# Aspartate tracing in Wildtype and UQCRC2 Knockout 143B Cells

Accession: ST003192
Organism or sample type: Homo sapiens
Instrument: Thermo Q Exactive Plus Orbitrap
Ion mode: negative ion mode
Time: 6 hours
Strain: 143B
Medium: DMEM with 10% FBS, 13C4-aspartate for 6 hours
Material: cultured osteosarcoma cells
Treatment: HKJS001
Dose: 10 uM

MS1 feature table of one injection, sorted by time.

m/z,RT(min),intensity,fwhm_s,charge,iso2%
124.050,13.28,5.3e4,9,-,-
189.077,13.28,5.1e4,9,-,-
179.055,13.28,2.8e4,10,-,-
176.082,13.28,2.7e4,19,-,-
228.088,13.28,2.6e4,4,-,-
97.064,13.28,2.3e4,6,-,-
108.020,13.30,3.4e4,12,-,-
153.054,13.30,3.1e4,20,-,-
142.094,13.30,2.6e4,6,-,-
154.069,13.33,3.5e4,30,-,-
186.084,13.33,3.1e4,13,-,-
91.021,13.35,2.7e5,25,-,-
157.115,13.35,6.2e4,7,-,-
126.091,13.35,3.1e4,7,-,-
125.898,13.35,2.8e4,6,-,-
101.023,13.38,2.4e5,33,-,-
94.036,13.38,2.0e5,25,-,-
157.129,13.38,6.0e4,26,-,-
151.075,13.40,3.7e4,102,-,-
194.945,13.40,2.6e4,25,-,-
196.928,13.40,2.5e4,23,-,-
214.070,13.43,3.8e4,52,-,-
105.018,13.43,3.3e4,61,-,-
141.018,13.43,2.3e4,23,-,-
144.065,13.45,3.3e4,89,-,-
125.899,13.45,2.7e4,9,-,-
149.059,13.45,2.4e4,13,-,-
186.157,13.45,2.3e4,15,-,-
150.066,13.47,6.2e4,6,-,-
124.050,13.47,5.3e4,6,-,-
162.066,13.47,4.4e4,6,-,-
100.039,13.47,4.1e4,79,-,-
144.073,13.47,3.6e4,153,-,-
187.061,13.47,3.2e4,12,-,-
99.080,13.47,2.7e4,16,-,-
170.899,13.47,2.7e4,7,-,-
156.138,13.47,2.6e4,7,-,-
120.044,13.47,2.4e4,17,-,-
157.115,13.50,6.3e4,9,-,-
214.926,13.50,2.3e4,6,-,-
157.129,13.52,6.5e4,20,-,-
139.006,13.52,3.3e4,17,-,-
138.909,13.52,2.5e4,29,-,-
116.932,13.52,2.4e4,10,-,-
122.966,13.55,3.6e4,48,-,-
136.995,13.55,3.3e4,51,-,-
184.097,13.55,2.9e4,31,-,-
186.084,13.55,2.5e4,7,-,-
157.115,13.57,7.2e4,10,-,-
168.910,13.57,3.4e4,31,-,-
164.115,13.57,3.2e4,95,-,-
133.990,13.57,2.9e4,18,-,-
214.188,13.57,2.5e4,15,-,-
114.933,13.60,2.2e5,33,-,-
138.055,13.60,2.4e4,6,-,-
91.930,13.62,3.5e4,36,-,-
189.077,13.64,4.1e4,7,-,-
197.154,13.64,3.1e4,26,-,-
150.055,13.64,2.9e4,29,-,-
126.029,13.64,2.4e4,7,-,-
172.097,13.64,2.4e4,12,-,-
156.138,13.64,2.3e4,7,-,-
116.070,13.67,2.6e5,33,-,-
108.019,13.67,3.5e4,16,-,-
76.990,13.67,3.5e4,119,-,-
120.971,13.67,3.0e4,17,-,-
119.033,13.67,2.9e4,17,-,-
111.080,13.67,2.6e4,12,-,-
137.890,13.67,2.6e4,16,-,-
74.992,13.69,1.5e5,185,-,-
131.035,13.69,1.1e5,9,-,-
137.096,13.69,4.2e4,140,-,-
157.115,13.72,7.1e4,16,-,-
211.169,13.72,2.6e4,16,-,-
152.070,13.72,2.5e4,55,-,-
126.018,13.74,2.6e4,20,-,-
99.924,13.77,1.5e5,61,-,-
136.050,13.77,9.9e4,18,-,-
122.035,13.77,9.6e4,16,-,-
150.066,13.77,5.3e4,16,-,-
162.956,13.77,4.3e4,17,-,-
110.035,13.77,3.9e4,7,-,-
196.975,13.77,3.7e4,20,-,-
113.034,13.77,3.4e4,18,-,-
97.039,13.77,3.1e4,54,-,-
93.008,13.77,3.1e4,6,-,-
135.055,13.77,2.5e4,7,-,-
151.050,13.77,2.5e4,15,-,-
132.055,13.79,2.6e5,4,-,-
131.035,13.79,1.6e5,6,-,-
118.040,13.79,1.2e5,7,-,-
134.035,13.79,1.1e5,18,-,-
133.051,13.79,1.0e5,6,-,-
130.040,13.79,1.0e5,16,-,-
105.044,13.79,9.6e4,10,-,-
121.051,13.79,8.6e4,25,-,-
186.077,13.79,7.8e4,6,-,-
175.061,13.79,7.2e4,9,-,-
133.039,13.79,5.8e4,7,-,-
147.066,13.79,5.8e4,9,-,-
187.061,13.79,5.6e4,16,-,-
162.066,13.79,5.5e4,6,-,-
119.024,13.79,5.4e4,6,-,-
172.062,13.79,5.3e4,6,-,-
149.046,13.79,4.7e4,6,-,-
173.045,13.79,4.6e4,6,-,-
177.077,13.79,4.6e4,6,-,-
146.035,13.79,4.2e4,6,-,-
84.008,13.79,3.9e4,57,-,-
198.077,13.79,3.9e4,6,-,-
202.072,13.79,3.9e4,6,-,-
160.050,13.79,3.7e4,6,-,-
146.071,13.79,3.7e4,6,-,-
164.045,13.79,3.6e4,6,-,-
170.899,13.79,3.5e4,18,-,-
126.091,13.79,2.6e4,6,-,-
152.034,13.81,2.5e4,7,-,-
136.039,13.84,4.6e4,105,-,-
114.935,13.84,4.3e4,42,-,-
196.928,13.84,3.1e4,13,-,-
198.923,13.84,2.7e4,20,-,-
116.932,13.84,2.6e4,13,-,-
139.006,13.86,3.7e4,23,-,-
211.133,13.86,3.6e4,96,-,-
215.128,13.89,3.9e4,109,-,-
156.138,13.89,3.1e4,26,-,-
138.055,13.89,2.5e4,9,-,-
113.096,13.89,2.3e4,10,-,-
87.044,13.91,2.0e5,86,-,-
170.081,13.91,4.1e4,163,-,-
120.044,13.91,3.0e4,13,-,-
152.070,13.91,2.6e4,9,-,-
194.945,13.91,2.4e4,9,-,-
105.054,13.91,2.4e4,7,-,-
91.021,13.94,2.6e5,7,-,-
181.086,13.94,3.9e4,111,-,-
127.050,13.94,3.1e4,31,-,-
172.976,13.94,3.0e4,45,-,-
164.894,13.94,2.6e4,6,-,-
116.070,13.96,2.5e5,12,-,-
157.115,13.96,6.1e4,9,-,-
127.014,13.96,3.8e4,71,-,-
123.080,13.96,3.2e4,50,-,-
165.054,13.96,2.8e4,38,-,-
154.050,13.96,2.5e4,13,-,-
126.030,13.96,2.5e4,7,-,-
168.910,13.98,3.9e4,12,-,-
162.957,13.98,3.4e4,36,-,-
149.059,13.98,3.0e4,23,-,-
183.066,14.01,3.8e4,28,-,-
78.965,14.01,3.4e4,16,-,-
179.055,14.01,2.3e4,6,-,-
131.035,14.03,1.5e5,6,-,-
108.044,14.03,4.8e4,105,-,-
75.993,14.03,2.7e4,10,-,-
241.084,14.03,2.4e4,3,-,-
116.933,14.03,2.3e4,9,-,-
157.128,14.08,6.5e4,13,-,-
197.154,14.11,3.0e4,44,-,-
132.899,14.11,2.6e4,15,-,-
187.106,14.11,2.4e4,6,-,-
149.046,14.13,5.7e4,6,-,-
116.024,14.13,4.9e4,6,-,-
93.008,14.13,4.9e4,6,-,-
202.072,14.13,4.5e4,6,-,-
172.062,14.13,4.4e4,6,-,-
174.066,14.13,3.4e4,6,-,-
139.050,14.13,3.1e4,7,-,-
150.055,14.13,3.1e4,12,-,-
116.931,14.13,3.0e4,23,-,-
210.078,14.13,2.8e4,6,-,-
120.019,14.13,2.7e4,6,-,-
225.089,14.13,2.4e4,6,-,-
131.035,14.15,1.5e5,7,-,-
138.029,14.15,2.9e4,6,-,-
184.061,14.15,2.8e4,6,-,-
196.928,14.15,2.4e4,12,-,-
169.050,14.15,2.3e4,6,-,-
224.093,14.15,2.3e4,3,-,-
112.936,14.18,1.6e5,18,-,-
216.088,14.18,3.7e4,6,-,-
152.034,14.18,2.3e4,10,-,-
102.063,14.18,2.3e4,7,-,-
116.070,14.20,2.4e5,15,-,-
88.002,14.20,3.9e4,138,-,-
133.064,14.20,3.6e4,28,-,-
146.045,14.20,2.6e4,12,-,-
127.014,14.23,4.2e4,89,-,-
172.976,14.23,3.0e4,15,-,-
211.169,14.23,2.7e4,31,-,-
133.086,14.23,2.6e4,7,-,-
158.943,14.25,3.4e4,93,-,-
77.968,14.25,2.6e4,9,-,-
153.054,14.25,2.4e4,13,-,-
131.035,14.28,2.1e5,7,-,-
91.029,14.28,2.1e5,29,-,-
121.051,14.28,2.1e5,29,-,-
122.035,14.28,2.1e5,20,-,-
134.035,14.28,1.9e5,20,-,-
136.050,14.28,1.9e5,7,-,-
130.040,14.28,1.9e5,20,-,-
157.051,14.28,1.6e5,20,-,-
133.051,14.28,1.5e5,20,-,-
92.024,14.28,1.5e5,22,-,-
147.066,14.28,1.2e5,19,-,-
162.066,14.28,1.1e5,20,-,-
189.077,14.28,1.0e5,19,-,-
186.077,14.28,1.0e5,19,-,-
81.044,14.28,1.0e5,9,-,-
146.035,14.28,9.1e4,9,-,-
95.024,14.28,8.2e4,29,-,-
125.034,14.28,7.4e4,29,-,-
149.046,14.28,7.1e4,20,-,-
216.088,14.28,7.0e4,18,-,-
146.071,14.28,6.8e4,28,-,-
152.045,14.28,6.4e4,7,-,-
201.077,14.28,6.3e4,22,-,-
157.114,14.28,5.9e4,6,-,-
214.072,14.28,5.2e4,10,-,-
135.055,14.28,4.9e4,29,-,-
174.066,14.28,4.6e4,7,-,-
183.066,14.28,4.6e4,12,-,-
178.061,14.28,4.6e4,4,-,-
133.059,14.28,4.4e4,7,-,-
228.088,14.28,4.4e4,6,-,-
225.089,14.28,4.3e4,6,-,-
156.055,14.28,3.8e4,6,-,-
199.061,14.28,3.5e4,6,-,-
164.082,14.28,3.3e4,18,-,-
232.083,14.28,2.5e4,7,-,-
151.061,14.28,2.4e4,6,-,-
242.104,14.28,2.4e4,7,-,-
130.058,14.28,2.4e4,9,-,-
111.055,14.28,2.3e4,10,-,-
150.066,14.30,1.2e5,29,-,-
111.019,14.30,1.1e5,44,-,-
110.035,14.30,7.8e4,9,-,-
82.040,14.30,7.6e4,31,-,-
116.024,14.30,5.4e4,7,-,-
150.030,14.30,4.9e4,19,-,-
151.050,14.30,4.1e4,9,-,-
159.892,14.30,3.5e4,12,-,-
179.056,14.30,3.3e4,25,-,-
127.050,14.30,3.2e4,26,-,-
89.013,14.30,2.8e4,9,-,-
115.002,14.30,2.8e4,12,-,-
230.104,14.30,2.4e4,7,-,-
126.018,14.30,2.4e4,18,-,-
116.070,14.32,2.1e5,29,-,-
168.910,14.32,2.9e4,16,-,-
214.926,14.32,2.7e4,25,-,-
196.928,14.32,2.4e4,6,-,-
178.883,14.32,2.4e4,7,-,-
105.018,14.35,3.5e4,31,-,-
72.008,14.35,3.1e4,7,-,-
116.923,14.37,3.3e4,7,-,-
198.923,14.37,2.6e4,20,-,-
98.023,14.40,2.2e5,103,-,-
144.055,14.40,6.6e4,38,-,-
160.891,14.40,3.0e4,20,-,-
150.055,14.40,2.7e4,16,-,-
112.050,14.40,2.6e4,13,-,-
148.050,14.42,2.5e5,15,-,-
131.035,14.42,2.2e5,12,-,-
136.050,14.42,2.0e5,12,-,-
120.055,14.42,1.9e5,20,-,-
163.061,14.42,1.8e5,20,-,-
88.039,14.42,1.8e5,175,-,-
118.040,14.42,1.6e5,20,-,-
105.044,14.42,1.5e5,29,-,-
175.061,14.42,1.3e5,20,-,-
108.019,14.42,9.3e4,15,-,-
187.061,14.42,9.1e4,20,-,-
137.034,14.42,9.1e4,36,-,-
160.050,14.42,8.5e4,20,-,-
119.024,14.42,8.2e4,19,-,-
116.024,14.42,6.4e4,9,-,-
172.062,14.42,6.1e4,12,-,-
157.129,14.42,5.7e4,19,-,-
184.062,14.42,4.6e4,12,-,-
225.089,14.42,4.5e4,9,-,-
210.077,14.42,4.4e4,19,-,-
139.050,14.42,4.3e4,18,-,-
134.071,14.42,4.3e4,9,-,-
135.066,14.42,3.8e4,10,-,-
193.072,14.42,3.3e4,6,-,-
241.084,14.42,3.3e4,4,-,-
184.097,14.42,3.1e4,22,-,-
158.046,14.42,3.1e4,12,-,-
161.082,14.42,3.0e4,6,-,-
214.188,14.42,2.9e4,9,-,-
255.100,14.42,2.6e4,13,-,-
142.040,14.42,2.6e4,10,-,-
226.073,14.42,2.6e4,6,-,-
139.006,14.42,2.5e4,10,-,-
243.099,14.42,2.4e4,15,-,-
159.030,14.42,2.3e4,9,-,-
229.084,14.42,2.3e4,9,-,-
100.003,14.45,2.9e4,6,-,-
126.018,14.45,2.3e4,10,-,-
115.039,14.47,2.3e5,130,-,-
99.019,14.47,6.6e4,31,-,-
113.034,14.47,5.1e4,36,-,-
181.086,14.47,4.0e4,92,-,-
165.054,14.47,3.0e4,6,-,-
144.065,14.47,2.9e4,28,-,-
237.134,14.47,2.3e4,4,-,-
145.061,14.50,6.5e4,23,-,-
122.043,14.50,2.7e4,20,-,-
123.055,14.52,9.8e4,32,-,-
156.055,14.52,3.8e4,9,-,-
172.976,14.52,3.6e4,51,-,-
158.035,14.52,3.0e4,9,-,-
126.091,14.52,2.8e4,15,-,-
237.089,14.52,2.4e4,6,-,-
124.050,14.54,1.2e5,20,-,-
157.129,14.54,6.0e4,10,-,-
183.066,14.54,4.5e4,15,-,-
116.932,14.54,2.6e4,9,-,-
160.891,14.59,2.9e4,9,-,-
142.094,14.59,2.8e4,15,-,-
195.138,14.59,2.7e4,19,-,-
214.070,14.62,4.0e4,47,-,-
115.002,14.62,3.4e4,15,-,-
216.915,14.62,2.3e4,32,-,-
116.932,14.64,3.3e4,7,-,-
133.990,14.64,2.5e4,6,-,-
108.020,14.67,3.4e4,7,-,-
159.893,14.67,3.0e4,19,-,-
116.932,14.67,3.0e4,6,-,-
198.923,14.67,2.5e4,10,-,-
129.054,14.69,2.7e5,12,-,-
98.023,14.69,1.9e5,15,-,-
145.050,14.69,1.0e5,7,-,-
136.050,14.69,7.7e4,9,-,-
134.035,14.69,6.7e4,13,-,-
107.024,14.69,4.9e4,10,-,-
189.077,14.69,3.8e4,13,-,-
176.894,14.69,3.7e4,82,-,-
107.043,14.69,3.6e4,12,-,-
147.066,14.69,3.4e4,12,-,-
168.910,14.69,3.3e4,86,-,-
133.064,14.69,3.1e4,28,-,-
156.894,14.69,3.0e4,38,-,-
162.956,14.71,4.1e4,83,-,-
153.054,14.71,2.8e4,25,-,-
186.077,14.71,2.7e4,16,-,-
116.923,14.74,3.7e4,12,-,-
133.013,14.74,3.7e4,35,-,-
137.890,14.74,2.8e4,32,-,-
165.054,14.74,2.5e4,13,-,-
149.059,14.74,2.3e4,12,-,-
130.040,14.76,7.9e4,22,-,-
157.115,14.76,6.3e4,13,-,-
179.070,14.76,2.7e4,15,-,-
211.169,14.76,2.7e4,20,-,-
150.055,14.76,2.3e4,18,-,-
175.061,14.79,5.2e4,12,-,-
164.107,14.79,3.1e4,20,-,-
160.891,14.79,3.0e4,6,-,-
139.006,14.79,2.8e4,22,-,-
156.138,14.79,2.5e4,31,-,-
179.055,14.79,2.5e4,34,-,-
122.043,14.79,2.4e4,15,-,-
110.035,14.81,4.1e4,7,-,-
138.066,14.81,2.4e4,6,-,-
120.044,14.84,2.4e4,20,-,-
74.992,14.88,1.7e5,28,-,-
157.128,14.88,5.8e4,6,-,-
122.966,14.88,2.8e4,19,-,-
122.035,14.91,1.4e5,7,-,-
148.050,14.91,1.4e5,22,-,-
145.050,14.91,1.3e5,15,-,-
91.029,14.91,1.2e5,23,-,-
136.050,14.91,1.1e5,12,-,-
133.051,14.91,7.0e4,20,-,-
123.080,14.91,3.6e4,26,-,-
97.039,14.91,2.9e4,23,-,-
198.077,14.91,2.8e4,13,-,-
158.943,14.91,2.8e4,28,-,-
100.003,14.91,2.6e4,16,-,-
133.990,14.91,2.5e4,10,-,-
118.925,14.93,1.5e5,191,-,-
126.055,14.93,3.6e4,13,-,-
164.115,14.93,2.8e4,9,-,-
105.018,14.93,2.6e4,6,-,-
99.924,14.96,2.0e5,77,-,-
157.129,14.96,6.3e4,7,-,-
116.932,14.96,3.7e4,35,-,-
119.034,14.96,2.5e4,18,-,-
91.021,14.98,2.5e5,6,-,-
84.008,14.98,2.7e4,29,-,-
153.054,14.98,2.6e4,13,-,-
127.050,14.98,2.5e4,12,-,-
159.893,15.03,3.0e4,12,-,-
97.064,15.03,2.8e4,25,-,-
91.930,15.08,3.6e4,79,-,-
160.891,15.08,2.8e4,29,-,-
216.928,15.08,2.7e4,13,-,-
122.034,15.10,6.4e4,6,-,-
